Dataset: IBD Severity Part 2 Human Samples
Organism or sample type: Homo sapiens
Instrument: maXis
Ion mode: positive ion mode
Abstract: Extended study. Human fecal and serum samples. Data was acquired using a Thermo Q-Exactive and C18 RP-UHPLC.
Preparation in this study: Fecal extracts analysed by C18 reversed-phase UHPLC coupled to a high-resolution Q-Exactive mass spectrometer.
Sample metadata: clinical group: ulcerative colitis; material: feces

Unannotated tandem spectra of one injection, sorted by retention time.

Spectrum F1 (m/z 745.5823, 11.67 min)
>40%: 677.591	676.585. 10-40%: 678.592. <10%: 743.974	742.434	699.575	462.268	380.259	226.952	216.921	186.122.

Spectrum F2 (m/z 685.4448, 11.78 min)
>40%: 683.633	683.436	553.272	451.194	385.190	287.113	274.914	226.951	218.922	158.966	132.987	90.976	64.979.

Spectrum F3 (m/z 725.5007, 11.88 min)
>40%: 686.444	685.436. 10-40%: 722.468. <10%: 723.378	722.227	687.439	686.772	663.455	226.953.

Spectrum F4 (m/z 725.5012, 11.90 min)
>40%: 685.435. 10-40%: 725.498	686.439	226.949. <10%: 723.589	723.391	722.736	722.469	721.967	687.449	664.472	663.448	524.675	473.104	369.091	293.188	259.091	191.030.

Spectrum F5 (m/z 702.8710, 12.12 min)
>40%: 226.951. 10-40%: 362.926	158.962. <10%: 430.914	294.940	227.953.
